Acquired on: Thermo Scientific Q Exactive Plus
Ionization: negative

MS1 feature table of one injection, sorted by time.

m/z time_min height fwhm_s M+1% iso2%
384.2511 10.37 7.2e4 3 17 -
1047.5657 10.40 3.3e5 3 57 20
272.1300 10.40 1.4e5 3 16 -
178.9781 10.40 1.0e5 311 - -
401.2552 10.40 7.7e4 10 23 -
485.2225 10.41 7.9e5 3 27 2
381.2291 10.41 4.2e5 3 25 3
551.2360 10.43 2.0e5 4 28 6
551.2693 10.43 1.2e5 3 32 -
146.9662 10.44 5.5e5 9 - -
497.3130 10.45 2.1e5 3 30 -
971.5101 10.45 8.4e4 3 49 -
537.3920 10.45 3.1e5 3 32 7
309.1279 10.46 7.7e4 22 34 -
373.0936 10.47 4.0e5 4 21 3
343.2132 10.47 9.8e4 4 18 -
1091.5724 10.48 2.8e5 4 57 21
377.1613 10.48 1.4e5 3 21 -
514.2847 10.48 1.2e5 3 33 -
607.3149 10.50 3.6e5 8 39 8
534.3083 10.51 1.0e5 3 41 -
1003.5377 10.51 1.2e5 6 - -
421.2604 10.52 1.3e5 3 26 -
467.2656 10.52 8.7e4 3 25 -
413.2011 10.55 8.7e5 4 22 3
146.9662 10.56 5.7e5 4 - -
1135.5999 10.56 2.3e5 3 63 22
227.1295 10.56 1.3e5 4 17 -
529.3394 10.56 1.2e5 3 31 -
573.2563 10.58 1.5e5 3 67 -
456.1707 10.58 1.4e5 3 24 -
393.1961 10.58 7.3e4 3 22 -
451.2710 10.59 5.5e5 3 26 -
513.2903 10.59 1.0e5 5 30 -
429.1961 10.60 1.4e5 4 23 -
1047.5660 10.60 1.1e5 5 52 -
271.0619 10.60 2.1e5 3 19 -
485.2225 10.61 6.3e5 4 27 -
271.1558 10.61 1.3e5 4 13 -
397.1697 10.61 8.4e4 3 22 -
1179.6271 10.62 1.7e5 3 60 22
478.2356 10.63 8.7e4 5 27 -
482.2308 10.64 2.4e5 7 - -
441.2040 10.64 8.2e4 4 - -
499.3289 10.64 7.1e4 3 30 -
531.3009 10.65 1.8e5 4 31 6
379.2134 10.66 6.7e5 3 22 4
146.9663 10.67 6.2e5 8 - -
301.1566 10.69 7.7e4 4 19 -
551.2697 10.69 7.4e4 4 39 -
387.2035 10.69 7.1e4 4 20 -
257.1667 10.70 1.3e5 4 18 -
395.1654 10.70 1.0e5 4 23 -
483.2342 10.70 7.1e4 7 28 -
215.1294 10.70 7.4e5 3 12 -
529.2854 10.70 1.5e5 7 28 -
513.3447 10.72 2.2e5 4 32 6
357.0873 10.72 1.3e5 4 19 10
293.0710 10.72 8.4e4 4 13 -
129.9760 10.74 1.2e5 94 - -
313.1203 10.74 7.9e4 3 - -
441.2043 10.74 7.7e4 4 - -
427.1805 10.75 1.4e5 4 21 -
1135.6007 10.75 9.9e4 5 53 23
84.9909 10.76 8.9e4 93 - -
607.3151 10.76 6.1e5 4 35 7
511.3290 10.76 1.3e5 4 33 -
969.5101 10.76 1.2e5 3 55 -
146.9663 10.78 6.0e5 6 - -
507.2352 10.78 2.9e5 3 47 -
453.2869 10.78 9.3e4 4 29 -
423.2760 10.78 4.5e5 3 28 5
547.2960 10.78 8.8e4 4 32 -
491.2639 10.78 8.7e4 3 31 -
486.2719 10.78 7.3e4 3 - -
499.3290 10.79 1.6e5 3 27 -
411.1857 10.82 5.8e5 4 23 3
467.2122 10.84 1.8e5 6 28 -
257.1667 10.84 1.6e5 3 19 -
395.1655 10.84 1.3e5 3 21 -
301.1566 10.84 9.6e4 3 18 -
146.9663 10.86 6.3e5 5 - -
285.0413 10.86 3.2e5 4 15 -
493.2255 10.86 1.6e5 4 29 -
499.3291 10.87 1.8e5 3 30 -
487.2384 10.87 1.5e5 4 28 -
413.2017 10.87 1.2e5 4 24 -
379.2136 10.87 1.2e5 3 25 -
248.0983 10.89 3.9e5 3 12 4
311.0942 10.89 8.2e4 3 - -
293.1404 10.90 1.6e5 4 16 -
301.1306 10.90 9.7e4 37 - -
271.1560 10.91 1.6e5 4 13 -
591.2363 10.92 2.9e5 8 - -
527.2699 10.92 2.1e5 5 32 -
415.2172 10.92 1.8e5 5 24 6
481.3183 10.92 1.1e5 3 32 -
299.0569 10.93 9.3e4 4 17 -
511.2864 10.95 5.8e5 3 29 -
423.2764 10.95 3.1e5 3 27 4
